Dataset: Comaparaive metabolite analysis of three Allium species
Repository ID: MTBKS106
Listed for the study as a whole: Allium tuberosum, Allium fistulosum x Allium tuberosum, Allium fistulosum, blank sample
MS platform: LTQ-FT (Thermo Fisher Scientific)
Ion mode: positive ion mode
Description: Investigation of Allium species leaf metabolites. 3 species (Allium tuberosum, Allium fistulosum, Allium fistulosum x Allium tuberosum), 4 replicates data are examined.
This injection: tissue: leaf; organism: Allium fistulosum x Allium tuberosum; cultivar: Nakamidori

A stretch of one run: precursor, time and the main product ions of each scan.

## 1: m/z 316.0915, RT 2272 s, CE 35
mass/charge | Relative intensity
:--- | :---
181.118 | 5
212.079 | 8
232.868 | 10
250.108 | 7
260.998 | 31
269.323 | 7
270.066 | 7
272.122 | 14
272.950 | 14
274.939 | 11
280.254 | 26
281.088 | 6
288.172 | 8
298.208 | 100

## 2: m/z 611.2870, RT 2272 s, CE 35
mass/charge | Relative intensity
:--- | :---
195.060 | 14
366.251 | 10
369.216 | 12
397.237 | 42
398.249 | 93
399.238 | 19
436.384 | 8
437.241 | 15
448.196 | 40
449.211 | 100
450.190 | 22
578.233 | 34
579.275 | 9
593.251 | 8

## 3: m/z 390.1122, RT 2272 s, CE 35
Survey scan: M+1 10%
mass/charge | Relative intensity
:--- | :---
164.098 | 9
164.880 | 10
251.087 | 13
308.036 | 100
322.069 | 18
329.346 | 12
343.246 | 11
345.205 | 9
348.656 | 28
354.330 | 13
371.305 | 12
372.182 | 68
375.063 | 26
375.887 | 13

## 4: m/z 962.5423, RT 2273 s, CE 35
mass/charge | Relative intensity
:--- | :---
360.073 | 19
473.084 | 21
572.024 | 23
735.070 | 9
746.074 | 6
817.334 | 18
818.101 | 6
834.469 | 11
836.106 | 13
837.174 | 4
846.403 | 33
879.498 | 100
917.145 | 72
918.301 | 6

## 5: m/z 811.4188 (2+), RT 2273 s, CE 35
mass/charge | Relative intensity
:--- | :---
665.813 | 6
666.481 | 9
680.098 | 49
680.996 | 10
722.663 | 12
736.625 | 100
737.496 | 19
788.147 | 19
793.103 | 8
801.795 | 8
1065.491 | 7
1164.648 | 19
1165.570 | 10
1221.562 | 6

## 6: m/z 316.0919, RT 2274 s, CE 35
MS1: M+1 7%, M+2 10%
mass/charge | Relative intensity
:--- | :---
133.098 | 9
146.032 | 14
150.982 | 9
242.288 | 26
260.998 | 75
268.944 | 8
273.001 | 42
274.328 | 14
275.131 | 13
280.246 | 36
287.303 | 19
297.231 | 50
298.336 | 100
302.070 | 24

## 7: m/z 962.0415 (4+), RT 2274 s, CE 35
mass/charge | Relative intensity
:--- | :---
472.989 | 16
572.134 | 17
817.499 | 13
846.278 | 17
879.473 | 58
917.188 | 40
1003.946 | 39
1037.575 | 25
1091.414 | 36
1092.093 | 100
1118.754 | 24
1124.994 | 88
1162.522 | 15
1209.161 | 14

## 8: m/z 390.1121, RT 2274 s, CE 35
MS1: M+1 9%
mass/charge | Relative intensity
:--- | :---
164.155 | 13
282.016 | 18
297.767 | 21
307.997 | 100
321.816 | 41
344.357 | 18
349.295 | 11
352.773 | 22
354.366 | 23
361.416 | 13
371.352 | 14
372.265 | 54
374.911 | 41
376.211 | 17

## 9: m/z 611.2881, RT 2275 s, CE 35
mass/charge | Relative intensity
:--- | :---
195.082 | 13
236.177 | 7
366.255 | 9
369.185 | 9
397.322 | 49
398.302 | 99
399.283 | 18
436.305 | 8
437.211 | 14
448.202 | 42
449.247 | 100
450.285 | 19
578.236 | 31
579.330 | 10

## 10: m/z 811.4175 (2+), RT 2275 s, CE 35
mass/charge | Relative intensity
:--- | :---
666.023 | 23
679.837 | 41
680.518 | 49
722.643 | 23
727.795 | 12
736.289 | 100
737.028 | 97
788.144 | 22
789.027 | 9
793.590 | 12
801.677 | 9
1065.571 | 13
1164.524 | 28
1165.552 | 14

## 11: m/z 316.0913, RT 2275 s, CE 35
mass/charge | Relative intensity
:--- | :---
181.116 | 13
238.254 | 10
242.263 | 35
259.118 | 18
261.148 | 100
272.963 | 36
274.158 | 10
275.111 | 13
279.029 | 11
280.185 | 17
280.928 | 12
293.141 | 10
297.309 | 43
298.346 | 91

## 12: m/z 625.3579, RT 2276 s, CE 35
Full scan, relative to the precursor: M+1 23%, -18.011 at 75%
mass/charge | Relative intensity
:--- | :---
195.014 | 3
363.136 | 3
381.298 | 13
395.305 | 17
412.701 | 6
413.371 | 46
414.226 | 3
415.263 | 12
448.112 | 3
502.077 | 3
593.312 | 11
607.289 | 100
608.268 | 19
610.332 | 3

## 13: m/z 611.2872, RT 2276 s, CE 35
mass/charge | Relative intensity
:--- | :---
195.090 | 10
236.158 | 6
365.208 | 6
366.212 | 11
369.248 | 8
397.225 | 41
398.284 | 92
399.375 | 16
437.122 | 12
448.206 | 42
449.279 | 100
450.276 | 17
578.279 | 25
579.272 | 8

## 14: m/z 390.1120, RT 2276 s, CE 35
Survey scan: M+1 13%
mass/charge | Relative intensity
:--- | :---
164.051 | 10
178.209 | 10
271.250 | 7
305.094 | 7
307.852 | 100
322.003 | 19
346.219 | 8
348.964 | 19
361.866 | 7
366.836 | 15
369.109 | 7
372.406 | 22
381.331 | 6
384.730 | 15

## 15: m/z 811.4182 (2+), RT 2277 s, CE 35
mass/charge | Relative intensity
:--- | :---
666.039 | 21
679.832 | 46
680.494 | 46
722.680 | 25
736.327 | 100
737.113 | 99
788.073 | 33
789.110 | 9
794.112 | 9
801.683 | 11
1065.492 | 13
1164.488 | 29
1165.501 | 17
1221.626 | 11

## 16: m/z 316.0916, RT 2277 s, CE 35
mass/charge | Relative intensity
:--- | :---
123.166 | 5
258.955 | 9
260.971 | 19
270.313 | 6
271.964 | 6
272.993 | 16
274.011 | 7
275.138 | 20
287.957 | 8
292.899 | 12
298.194 | 100
301.286 | 11
306.696 | 7
307.998 | 8

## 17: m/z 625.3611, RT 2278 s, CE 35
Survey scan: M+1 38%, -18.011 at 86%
mass/charge | Relative intensity
:--- | :---
195.068 | 3
381.335 | 9
395.270 | 15
413.191 | 57
414.304 | 6
415.289 | 12
448.233 | 3
450.428 | 3
578.936 | 3
589.254 | 3
593.301 | 14
607.223 | 100
608.336 | 20

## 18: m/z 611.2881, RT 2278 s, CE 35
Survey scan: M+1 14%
mass/charge | Relative intensity
:--- | :---
195.119 | 12
236.148 | 5
366.233 | 13
369.255 | 9
397.295 | 39
398.290 | 88
399.250 | 13
436.202 | 7
437.193 | 12
448.222 | 39
449.268 | 100
450.251 | 17
578.256 | 28
579.324 | 7

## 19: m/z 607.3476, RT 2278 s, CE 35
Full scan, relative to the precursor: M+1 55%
mass/charge | Relative intensity
:--- | :---
267.197 | 10
269.124 | 6
321.179 | 5
339.279 | 11
363.336 | 7
377.169 | 6
395.154 | 100
396.211 | 13
463.267 | 13
529.459 | 5
547.271 | 9
553.322 | 7
571.397 | 15
589.237 | 28

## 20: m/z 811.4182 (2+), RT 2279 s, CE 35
mass/charge | Relative intensity
:--- | :---
666.116 | 16
680.133 | 48
681.051 | 7
722.630 | 13
727.832 | 5
736.595 | 100
737.621 | 15
788.071 | 17
793.149 | 8
802.082 | 6
1065.434 | 8
1164.560 | 17
1165.577 | 11
1221.682 | 6

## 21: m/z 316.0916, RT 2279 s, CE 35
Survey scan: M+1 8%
mass/charge | Relative intensity
:--- | :---
212.211 | 36
238.149 | 25
241.971 | 27
250.184 | 31
255.165 | 23
259.911 | 35
260.913 | 100
264.866 | 30
272.052 | 57
273.291 | 32
274.739 | 66
280.225 | 90
288.104 | 26
297.138 | 48

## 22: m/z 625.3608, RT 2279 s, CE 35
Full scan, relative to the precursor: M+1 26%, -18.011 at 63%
mass/charge | Relative intensity
:--- | :---
195.206 | 3
381.297 | 16
395.255 | 15
413.274 | 48
414.183 | 5
415.293 | 11
448.149 | 5
450.431 | 3
589.472 | 3
593.337 | 10
606.696 | 10
607.322 | 100
608.307 | 24
610.676 | 3

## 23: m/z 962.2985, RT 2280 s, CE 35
mass/charge | Relative intensity
:--- | :---
360.045 | 16
473.076 | 27
572.114 | 22
735.116 | 6
746.046 | 5
817.259 | 21
834.333 | 5
836.186 | 12
846.330 | 50
873.489 | 3
879.405 | 100
917.162 | 64
918.552 | 4
943.180 | 4

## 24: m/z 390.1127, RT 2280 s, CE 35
mass/charge | Relative intensity
:--- | :---
164.033 | 19
164.957 | 22
308.067 | 100
321.852 | 15
326.864 | 14
344.342 | 23
345.893 | 20
348.995 | 20
367.657 | 15
371.229 | 44
372.223 | 51
373.289 | 16
374.878 | 11
380.760 | 31

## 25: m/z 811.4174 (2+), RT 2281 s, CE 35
mass/charge | Relative intensity
:--- | :---
665.842 | 6
666.489 | 6
679.876 | 29
680.602 | 26
722.621 | 13
736.601 | 100
737.493 | 21
788.074 | 16
793.606 | 9
801.710 | 7
1065.489 | 8
1164.602 | 13
1165.568 | 10
1221.607 | 7

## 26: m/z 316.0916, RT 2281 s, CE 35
mass/charge | Relative intensity
:--- | :---
176.045 | 8
237.007 | 11
242.102 | 12
245.255 | 24
260.903 | 55
273.002 | 20
275.044 | 24
277.786 | 10
280.171 | 31
288.282 | 8
289.134 | 9
298.315 | 100
301.068 | 15
307.750 | 12

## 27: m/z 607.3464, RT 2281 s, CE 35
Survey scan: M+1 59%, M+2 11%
mass/charge | Relative intensity
:--- | :---
267.208 | 9
269.194 | 8
303.140 | 6
339.313 | 11
363.242 | 6
377.254 | 6
395.153 | 100
396.167 | 15
463.273 | 12
479.215 | 5
529.268 | 7
547.326 | 11
571.326 | 18
589.226 | 28

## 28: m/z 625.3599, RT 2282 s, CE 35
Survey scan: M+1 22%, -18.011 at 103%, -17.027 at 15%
mass/charge | Relative intensity
:--- | :---
195.128 | 4
231.282 | 3
363.055 | 3
381.266 | 14
395.284 | 16
413.226 | 57
414.199 | 4
415.345 | 10
448.135 | 4
450.256 | 3
593.257 | 10
607.246 | 100
608.288 | 20
609.109 | 2

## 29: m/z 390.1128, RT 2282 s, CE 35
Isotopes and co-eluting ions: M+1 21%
mass/charge | Relative intensity
:--- | :---
278.085 | 11
308.051 | 100
319.259 | 12
322.029 | 15
343.963 | 21
347.362 | 15
348.956 | 12
354.153 | 14
362.235 | 11
369.220 | 16
371.077 | 24
372.354 | 26
374.857 | 14
376.116 | 17

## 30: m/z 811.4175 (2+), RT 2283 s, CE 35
mass/charge | Relative intensity
:--- | :---
666.154 | 12
679.778 | 28
680.531 | 28
722.616 | 11
736.573 | 100
737.513 | 21
788.133 | 20
793.608 | 7
801.708 | 6
1065.513 | 6
1066.510 | 5
1164.521 | 17
1165.553 | 10
1221.572 | 5

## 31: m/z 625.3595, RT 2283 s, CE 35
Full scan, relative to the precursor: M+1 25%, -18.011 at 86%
mass/charge | Relative intensity
:--- | :---
195.181 | 4
363.204 | 3
381.214 | 16
395.240 | 15
413.223 | 56
414.251 | 5
415.287 | 12
448.181 | 6
450.272 | 3
589.487 | 5
593.373 | 12
606.597 | 5
607.289 | 100
608.295 | 19

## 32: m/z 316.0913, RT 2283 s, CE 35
mass/charge | Relative intensity
:--- | :---
242.298 | 13
250.237 | 24
261.040 | 25
264.970 | 10
269.187 | 6
273.042 | 15
275.096 | 25
279.062 | 34
280.275 | 40
288.321 | 18
297.348 | 23
298.310 | 100
300.355 | 13
308.021 | 17

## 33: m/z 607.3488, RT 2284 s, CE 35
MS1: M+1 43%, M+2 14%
mass/charge | Relative intensity
:--- | :---
267.286 | 10
269.248 | 6
321.256 | 5
339.194 | 13
363.176 | 6
377.260 | 5
395.194 | 100
396.303 | 11
463.313 | 10
529.366 | 7
547.292 | 13
553.299 | 6
571.329 | 16
589.290 | 28

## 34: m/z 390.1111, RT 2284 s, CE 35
mass/charge | Relative intensity
:--- | :---
164.144 | 19
307.950 | 100
317.166 | 14
322.047 | 13
346.185 | 39
347.217 | 21
349.108 | 23
353.966 | 19
360.084 | 13
371.265 | 23
372.227 | 61
375.056 | 21
375.872 | 20
387.726 | 19

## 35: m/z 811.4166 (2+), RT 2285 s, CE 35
mass/charge | Relative intensity
:--- | :---
665.849 | 8
666.571 | 15
679.813 | 32
680.550 | 50
722.724 | 17
736.322 | 68
737.062 | 100
787.925 | 20
788.548 | 20
793.660 | 9
801.564 | 8
1065.500 | 10
1164.562 | 23
1165.635 | 15

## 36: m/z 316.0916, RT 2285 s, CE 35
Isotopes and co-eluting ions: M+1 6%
mass/charge | Relative intensity
:--- | :---
175.207 | 10
212.150 | 12
242.278 | 18
250.037 | 14
254.278 | 10
259.214 | 9
260.930 | 55
273.173 | 33
274.895 | 26
279.053 | 12
288.270 | 14
297.020 | 14
298.261 | 100
300.096 | 19

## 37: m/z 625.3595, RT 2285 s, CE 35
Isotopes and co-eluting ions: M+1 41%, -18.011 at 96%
mass/charge | Relative intensity
:--- | :---
195.116 | 2
381.170 | 13
395.251 | 12
413.175 | 44
414.258 | 5
415.325 | 11
436.230 | 3
448.211 | 3
450.353 | 4
463.337 | 3
589.458 | 4
593.313 | 8
607.242 | 100
608.230 | 19

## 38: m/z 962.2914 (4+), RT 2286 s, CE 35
mass/charge | Relative intensity
:--- | :---
572.158 | 14
817.450 | 19
846.680 | 12
879.460 | 52
917.155 | 40
1003.877 | 32
1037.524 | 25
1091.973 | 100
1096.146 | 15
1118.311 | 11
1124.753 | 50
1125.416 | 27
1162.745 | 14
1209.233 | 15

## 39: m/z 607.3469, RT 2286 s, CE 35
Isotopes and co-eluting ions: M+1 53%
mass/charge | Relative intensity
:--- | :---
267.258 | 10
269.248 | 7
285.128 | 6
339.291 | 13
363.227 | 7
377.192 | 6
395.225 | 100
396.213 | 13
463.384 | 13
529.345 | 8
547.321 | 11
553.438 | 6
571.254 | 19
589.293 | 28

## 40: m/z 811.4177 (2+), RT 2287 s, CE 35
mass/charge | Relative intensity
:--- | :---
666.018 | 12
679.829 | 29
680.537 | 25
722.675 | 12
727.685 | 4
736.592 | 100
737.581 | 14
788.103 | 15
793.649 | 7
801.715 | 6
1065.431 | 6
1164.536 | 16
1165.526 | 9
1221.625 | 6

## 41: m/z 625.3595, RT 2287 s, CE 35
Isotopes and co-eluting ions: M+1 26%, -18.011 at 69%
mass/charge | Relative intensity
:--- | :---
381.306 | 14
395.297 | 18
396.201 | 4
413.309 | 53
414.331 | 4
415.290 | 12
448.261 | 4
450.296 | 4
578.942 | 6
589.459 | 5
593.329 | 12
606.746 | 23
607.379 | 100
608.341 | 23

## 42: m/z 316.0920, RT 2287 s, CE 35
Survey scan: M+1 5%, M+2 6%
mass/charge | Relative intensity
:--- | :---
185.009 | 8
206.208 | 7
208.222 | 6
255.123 | 12
261.029 | 66
271.230 | 7
273.064 | 28
274.976 | 6
280.331 | 39
288.307 | 6
295.926 | 9
297.303 | 30
298.285 | 100
301.167 | 5

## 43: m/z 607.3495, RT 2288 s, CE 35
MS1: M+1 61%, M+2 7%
mass/charge | Relative intensity
:--- | :---
267.230 | 14
269.191 | 9
321.195 | 7
339.199 | 16
377.314 | 9
395.253 | 100
396.382 | 16
463.356 | 16
529.422 | 10
547.247 | 13
553.294 | 9
571.331 | 27
588.792 | 8
589.422 | 34

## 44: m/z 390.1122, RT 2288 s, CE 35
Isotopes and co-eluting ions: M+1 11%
mass/charge | Relative intensity
:--- | :---
165.102 | 9
248.182 | 8
307.935 | 100
318.803 | 18
321.726 | 13
348.800 | 9
362.143 | 13
367.199 | 14
371.126 | 25
372.055 | 24
373.288 | 8
374.942 | 25
376.194 | 10
382.158 | 27

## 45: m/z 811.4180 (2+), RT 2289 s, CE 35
mass/charge | Relative intensity
:--- | :---
665.804 | 7
666.515 | 8
679.821 | 25
680.465 | 30
722.674 | 14
736.536 | 100
737.505 | 21
787.797 | 10
788.580 | 12
793.420 | 10
1065.441 | 6
1164.536 | 15
1165.532 | 11
1221.505 | 7

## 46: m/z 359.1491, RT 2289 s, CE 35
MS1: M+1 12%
mass/charge | Relative intensity
:--- | :---
131.144 | 4
165.059 | 5
171.123 | 5
265.001 | 18
270.006 | 6
271.174 | 9
274.178 | 4
295.321 | 4
312.891 | 8
327.128 | 5
339.101 | 53
340.340 | 29
341.317 | 22
343.050 | 100

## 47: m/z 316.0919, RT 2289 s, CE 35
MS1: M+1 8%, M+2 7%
mass/charge | Relative intensity
:--- | :---
132.973 | 19
147.055 | 16
177.142 | 9
233.214 | 9
249.998 | 17
261.137 | 22
273.227 | 12
278.761 | 23
283.209 | 14
294.247 | 14
295.352 | 23
297.304 | 28
298.266 | 100
299.679 | 16

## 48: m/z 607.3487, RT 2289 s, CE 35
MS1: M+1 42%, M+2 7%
mass/charge | Relative intensity
:--- | :---
267.285 | 12
269.248 | 7
285.254 | 7
321.262 | 5
339.240 | 15
377.255 | 8
395.144 | 100
396.244 | 10
463.403 | 18
529.288 | 7
547.340 | 11
553.403 | 8
571.240 | 21
589.308 | 38

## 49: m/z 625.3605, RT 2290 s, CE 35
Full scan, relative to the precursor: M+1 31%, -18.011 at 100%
mass/charge | Relative intensity
:--- | :---
195.130 | 3
363.194 | 3
369.088 | 5
381.196 | 11
395.212 | 18
413.175 | 66
414.236 | 4
415.239 | 15
445.352 | 2
448.368 | 3
463.156 | 3
593.236 | 13
607.264 | 100
608.320 | 20

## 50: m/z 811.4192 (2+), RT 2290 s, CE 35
mass/charge | Relative intensity
:--- | :---
666.066 | 13
680.077 | 50
680.970 | 8
722.564 | 13
736.602 | 100
737.498 | 21
787.850 | 8
788.459 | 8
792.757 | 5
794.152 | 5
1065.465 | 7
1164.508 | 17
1165.511 | 9
1221.559 | 7

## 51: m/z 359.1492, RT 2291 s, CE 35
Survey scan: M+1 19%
mass/charge | Relative intensity
:--- | :---
165.164 | 8
265.173 | 10
269.025 | 4
271.009 | 11
286.917 | 3
300.140 | 5
307.089 | 4
313.165 | 6
327.024 | 3
339.073 | 36
340.307 | 29
341.275 | 23
343.037 | 100
349.994 | 11

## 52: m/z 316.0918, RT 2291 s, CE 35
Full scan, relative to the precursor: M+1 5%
mass/charge | Relative intensity
:--- | :---
206.224 | 9
261.024 | 33
269.310 | 7
273.054 | 29
275.000 | 16
279.227 | 18
280.333 | 11
281.231 | 8
287.356 | 18
293.085 | 11
295.720 | 10
297.307 | 22
298.373 | 100
308.266 | 12

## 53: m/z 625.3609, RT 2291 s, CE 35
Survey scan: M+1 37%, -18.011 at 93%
mass/charge | Relative intensity
:--- | :---
195.116 | 3
381.188 | 8
395.197 | 13
396.155 | 2
413.278 | 39
414.150 | 4
415.232 | 11
448.163 | 2
450.443 | 3
463.419 | 2
593.286 | 7
607.246 | 100
608.227 | 13

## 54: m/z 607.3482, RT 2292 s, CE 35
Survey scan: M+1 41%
mass/charge | Relative intensity
:--- | :---
267.253 | 16
269.194 | 7
285.249 | 7
321.261 | 7
339.222 | 16
363.138 | 7
395.169 | 100
396.223 | 16
463.298 | 18
529.246 | 10
547.294 | 13
553.344 | 11
571.282 | 23
589.346 | 42

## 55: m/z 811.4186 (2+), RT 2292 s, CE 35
mass/charge | Relative intensity
:--- | :---
665.776 | 12
666.531 | 11
679.818 | 47
680.551 | 51
722.665 | 17
736.318 | 84
737.045 | 100
788.101 | 35
793.627 | 16
1065.500 | 12
1164.584 | 23
1165.542 | 15
1221.541 | 11
1222.506 | 10

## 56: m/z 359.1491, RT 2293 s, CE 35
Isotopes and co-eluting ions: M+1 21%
mass/charge | Relative intensity
:--- | :---
164.945 | 9
171.067 | 5
265.168 | 13
269.068 | 6
270.972 | 21
295.067 | 7
313.033 | 13
313.774 | 6
317.975 | 4
339.186 | 48
340.342 | 43
341.363 | 16
343.071 | 100
349.860 | 12

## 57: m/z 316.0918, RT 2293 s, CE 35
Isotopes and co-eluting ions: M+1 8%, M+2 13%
mass/charge | Relative intensity
:--- | :---
151.096 | 35
261.024 | 91
271.204 | 31
272.819 | 49
275.092 | 50
278.874 | 100
280.198 | 74
283.249 | 35
287.337 | 37
288.087 | 52
299.227 | 36
300.178 | 66
307.300 | 32
308.382 | 53

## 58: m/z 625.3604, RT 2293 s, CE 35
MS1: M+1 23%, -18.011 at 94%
mass/charge | Relative intensity
:--- | :---
194.993 | 4
368.951 | 4
381.290 | 11
395.223 | 20
413.242 | 59
414.323 | 4
415.310 | 8
436.321 | 4
448.351 | 5
463.396 | 4
593.347 | 13
606.614 | 24
607.304 | 100
608.287 | 21

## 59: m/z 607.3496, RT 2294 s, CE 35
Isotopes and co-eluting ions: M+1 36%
mass/charge | Relative intensity
:--- | :---
267.275 | 12
269.290 | 9
285.199 | 7
321.312 | 7
339.238 | 14
377.146 | 6
395.212 | 100
396.222 | 9
463.399 | 17
529.377 | 8
547.308 | 12
553.387 | 10
571.369 | 21
589.342 | 34

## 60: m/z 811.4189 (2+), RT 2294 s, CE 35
mass/charge | Relative intensity
:--- | :---
666.588 | 7
679.772 | 26
680.518 | 32
722.358 | 7
723.092 | 7
736.568 | 100
737.519 | 18
787.841 | 11
788.576 | 10
793.646 | 8
1065.515 | 6
1164.545 | 16
1165.496 | 9
1221.548 | 7

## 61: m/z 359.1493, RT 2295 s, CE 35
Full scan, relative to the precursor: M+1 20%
mass/charge | Relative intensity
:--- | :---
177.034 | 6
265.163 | 8
268.894 | 5
271.203 | 9
286.788 | 7
313.114 | 6
314.145 | 7
327.301 | 4
339.154 | 50
340.309 | 37
341.214 | 21
342.970 | 100
349.777 | 10
350.964 | 3

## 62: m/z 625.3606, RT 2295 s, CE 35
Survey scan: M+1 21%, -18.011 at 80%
mass/charge | Relative intensity
:--- | :---
194.983 | 3
381.303 | 9
395.303 | 20
412.245 | 2
413.257 | 42
414.339 | 5
415.323 | 12
448.259 | 7
450.109 | 4
546.448 | 2
589.418 | 7
593.202 | 6
607.235 | 100
608.415 | 13

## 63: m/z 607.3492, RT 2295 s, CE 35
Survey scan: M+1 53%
mass/charge | Relative intensity
:--- | :---
267.136 | 12
285.258 | 6
303.232 | 6
339.178 | 14
363.263 | 6
377.286 | 7
395.219 | 100
396.244 | 16
463.291 | 13
529.362 | 9
547.354 | 15
553.397 | 9
571.395 | 21
589.298 | 28

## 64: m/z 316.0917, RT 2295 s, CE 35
mass/charge | Relative intensity
:--- | :---
121.036 | 10
134.950 | 10
203.133 | 10
235.121 | 9
249.234 | 13
261.001 | 39
274.995 | 14
279.008 | 9
291.028 | 14
297.253 | 31
298.259 | 100
301.249 | 12
302.056 | 12
303.686 | 10

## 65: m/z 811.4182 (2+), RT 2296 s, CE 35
mass/charge | Relative intensity
:--- | :---
666.536 | 10
680.039 | 48
680.984 | 15
722.606 | 10
736.558 | 100
737.413 | 20
787.825 | 11
788.662 | 15
793.265 | 8
1065.482 | 8
1164.555 | 17
1165.574 | 12
1221.600 | 8
1222.603 | 7

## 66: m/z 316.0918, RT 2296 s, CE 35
mass/charge | Relative intensity
:--- | :---
227.106 | 7
250.317 | 8
260.865 | 43
273.181 | 39
275.116 | 17
279.316 | 9
280.309 | 41
286.081 | 7
287.868 | 12
292.862 | 9
297.246 | 25
298.359 | 100
307.228 | 7
309.045 | 7

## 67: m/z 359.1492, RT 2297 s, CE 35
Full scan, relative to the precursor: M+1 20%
mass/charge | Relative intensity
:--- | :---
165.194 | 4
265.055 | 4
269.060 | 6
270.125 | 4
271.063 | 6
289.127 | 5
315.186 | 4
331.201 | 4
339.056 | 43
340.361 | 28
341.283 | 18
342.956 | 100
349.771 | 23
356.929 | 4

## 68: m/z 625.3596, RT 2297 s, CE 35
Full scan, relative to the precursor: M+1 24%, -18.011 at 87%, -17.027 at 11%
mass/charge | Relative intensity
:--- | :---
195.174 | 2
381.194 | 15
395.329 | 14
396.350 | 3
413.217 | 48
414.158 | 4
415.207 | 5
447.970 | 4
450.370 | 3
463.270 | 2
593.254 | 10
606.093 | 2
607.309 | 100
608.373 | 16

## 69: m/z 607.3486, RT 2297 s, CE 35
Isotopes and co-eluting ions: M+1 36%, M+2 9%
mass/charge | Relative intensity
:--- | :---
267.232 | 14
269.216 | 7
339.258 | 10
363.368 | 6
377.229 | 8
395.164 | 100
396.223 | 9
463.414 | 16
479.321 | 6
529.355 | 8
547.305 | 11
553.290 | 9
571.314 | 21
589.239 | 33

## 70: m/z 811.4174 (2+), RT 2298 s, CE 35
mass/charge | Relative intensity
:--- | :---
666.081 | 19
679.829 | 44
680.547 | 46
722.690 | 14
736.328 | 100
736.961 | 69
737.648 | 30
788.172 | 34
789.080 | 10
793.562 | 15
1065.457 | 9
1164.521 | 29
1165.541 | 17
1221.599 | 11

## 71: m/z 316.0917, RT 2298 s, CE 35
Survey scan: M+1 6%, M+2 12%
mass/charge | Relative intensity
:--- | :---
260.969 | 62
262.310 | 8
273.084 | 18
275.053 | 9
283.236 | 5
286.051 | 6
287.284 | 6
288.181 | 17
293.083 | 9
296.129 | 9
297.256 | 31
298.242 | 100
308.309 | 11
312.910 | 6

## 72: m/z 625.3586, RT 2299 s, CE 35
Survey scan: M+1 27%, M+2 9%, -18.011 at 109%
mass/charge | Relative intensity
:--- | :---
381.251 | 16
395.325 | 17
412.152 | 3
413.252 | 41
414.259 | 5
415.397 | 12
448.270 | 4
450.177 | 3
463.419 | 3
579.277 | 3
592.656 | 3
593.324 | 7
607.254 | 100
608.420 | 15

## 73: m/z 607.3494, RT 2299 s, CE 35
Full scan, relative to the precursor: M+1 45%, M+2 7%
mass/charge | Relative intensity
:--- | :---
267.230 | 13
269.249 | 9
339.185 | 16
377.264 | 7
395.223 | 100
396.314 | 16
463.346 | 19
479.398 | 6
529.383 | 10
533.339 | 6
547.289 | 17
553.261 | 10
571.297 | 25
589.427 | 31

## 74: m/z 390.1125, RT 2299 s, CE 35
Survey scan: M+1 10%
mass/charge | Relative intensity
:--- | :---
132.155 | 21
164.134 | 8
165.187 | 8
307.995 | 57
322.006 | 8
326.271 | 6
344.278 | 28
349.186 | 16
354.422 | 21
366.867 | 17
371.207 | 18
372.310 | 100
375.063 | 14
375.960 | 8

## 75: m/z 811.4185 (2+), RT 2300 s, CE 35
mass/charge | Relative intensity
:--- | :---
666.504 | 9
680.019 | 50
680.976 | 9
722.639 | 16
736.569 | 100
737.522 | 21
787.818 | 11
788.581 | 8
793.210 | 11
801.764 | 8
1065.638 | 9
1164.525 | 18
1165.589 | 10
1221.528 | 8

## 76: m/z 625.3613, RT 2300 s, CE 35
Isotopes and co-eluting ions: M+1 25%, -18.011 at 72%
mass/charge | Relative intensity
:--- | :---
195.141 | 4
381.258 | 14
395.195 | 20
412.732 | 11
413.376 | 46
414.233 | 3
415.330 | 11
436.068 | 3
448.309 | 3
450.385 | 3
593.353 | 13
606.388 | 4
607.308 | 100
608.333 | 21

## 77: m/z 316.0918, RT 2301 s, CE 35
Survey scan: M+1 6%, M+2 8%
mass/charge | Relative intensity
:--- | :---
212.270 | 31
232.152 | 25
255.296 | 30
260.958 | 88
273.113 | 65
275.131 | 31
278.935 | 21
287.360 | 30
287.966 | 24
289.779 | 17
295.743 | 22
297.331 | 55
298.261 | 100
299.086 | 19

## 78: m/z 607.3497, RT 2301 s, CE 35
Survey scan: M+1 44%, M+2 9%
mass/charge | Relative intensity
:--- | :---
267.228 | 10
269.082 | 8
285.168 | 5
339.174 | 10
363.256 | 6
377.295 | 7
395.196 | 100
396.223 | 13
463.332 | 16
529.396 | 8
547.214 | 10
553.269 | 8
571.397 | 16
589.262 | 27

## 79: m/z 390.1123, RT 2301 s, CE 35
mass/charge | Relative intensity
:--- | :---
165.155 | 8
274.965 | 6
307.943 | 40
319.304 | 15
321.977 | 9
333.805 | 11
344.296 | 22
346.171 | 9
360.393 | 7
361.742 | 7
363.678 | 6
371.371 | 22
372.230 | 100
373.085 | 7

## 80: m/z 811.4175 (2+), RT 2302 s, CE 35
mass/charge | Relative intensity
:--- | :---
666.468 | 7
680.117 | 55
681.079 | 8
722.654 | 14
727.703 | 6
736.609 | 100
737.487 | 24
787.804 | 9
788.630 | 10
801.656 | 8
1065.460 | 9
1164.530 | 17
1165.488 | 11
1221.628 | 7

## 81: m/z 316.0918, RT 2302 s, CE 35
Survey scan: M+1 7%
mass/charge | Relative intensity
:--- | :---
243.243 | 10
247.878 | 20
250.310 | 9
260.938 | 78
271.151 | 12
273.266 | 49
274.258 | 12
275.234 | 9
279.145 | 26
280.203 | 36
288.160 | 16
297.274 | 37
298.290 | 100
306.905 | 15

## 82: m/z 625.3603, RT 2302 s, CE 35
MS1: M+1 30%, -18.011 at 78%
mass/charge | Relative intensity
:--- | :---
195.162 | 3
363.231 | 2
381.228 | 12
395.180 | 13
413.219 | 54
414.215 | 5
415.226 | 6
448.266 | 4
502.341 | 2
593.464 | 10
607.255 | 100
608.279 | 16

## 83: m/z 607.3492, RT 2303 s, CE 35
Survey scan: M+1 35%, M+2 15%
mass/charge | Relative intensity
:--- | :---
267.207 | 10
269.206 | 7
339.191 | 10
363.254 | 7
377.210 | 6
395.185 | 100
396.293 | 13
463.305 | 12
529.409 | 9
547.282 | 13
548.416 | 4
553.290 | 9
571.365 | 17
589.295 | 33

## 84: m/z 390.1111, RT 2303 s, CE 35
mass/charge | Relative intensity
:--- | :---
132.118 | 20
164.058 | 9
165.016 | 10
308.040 | 49
314.248 | 6
321.937 | 20
326.363 | 8
344.268 | 21
347.343 | 7
354.349 | 17
371.057 | 7
372.297 | 100
374.440 | 13
375.814 | 6

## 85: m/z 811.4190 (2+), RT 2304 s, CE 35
mass/charge | Relative intensity
:--- | :---
665.787 | 11
666.396 | 9
680.095 | 85
681.039 | 18
722.404 | 13
723.045 | 15
736.301 | 95
737.042 | 100
788.104 | 33
793.619 | 10
1065.469 | 12
1164.524 | 23
1165.558 | 19
1221.575 | 11

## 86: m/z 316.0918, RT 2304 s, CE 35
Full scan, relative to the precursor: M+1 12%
mass/charge | Relative intensity
:--- | :---
151.146 | 10
261.205 | 36
271.033 | 15
271.745 | 10
272.945 | 37
279.114 | 19
280.205 | 42
281.062 | 9
295.275 | 12
297.080 | 31
298.187 | 100
300.105 | 9
306.674 | 12
307.942 | 40

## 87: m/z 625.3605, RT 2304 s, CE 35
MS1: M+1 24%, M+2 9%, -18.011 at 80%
mass/charge | Relative intensity
:--- | :---
195.130 | 3
381.242 | 13
395.264 | 15
413.181 | 50
414.395 | 6
415.264 | 13
436.082 | 2
448.246 | 3
450.416 | 4
463.262 | 3
589.434 | 3
593.288 | 13
607.284 | 100
608.321 | 23

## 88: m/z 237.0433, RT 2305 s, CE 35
mass/charge | Relative intensity
:--- | :---
86.110 | 100
87.116 | 60
166.130 | 16
167.182 | 3

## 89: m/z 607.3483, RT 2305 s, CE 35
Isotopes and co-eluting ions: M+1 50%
mass/charge | Relative intensity
:--- | :---
267.289 | 10
269.250 | 5
321.340 | 5
339.154 | 12
363.202 | 7
377.123 | 6
395.213 | 100
396.197 | 14
463.305 | 12
529.314 | 6
547.320 | 13
553.414 | 6
571.291 | 16
589.286 | 26

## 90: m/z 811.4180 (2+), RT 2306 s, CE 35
mass/charge | Relative intensity
:--- | :---
666.073 | 13
679.809 | 28
680.541 | 24
722.695 | 13
727.780 | 6
736.557 | 100
737.457 | 20
788.174 | 17
793.101 | 8
801.711 | 7
1065.589 | 6
1164.607 | 16
1165.556 | 8
1221.583 | 7

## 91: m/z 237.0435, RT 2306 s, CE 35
mass/charge | Relative intensity
:--- | :---
86.101 | 100
166.129 | 14
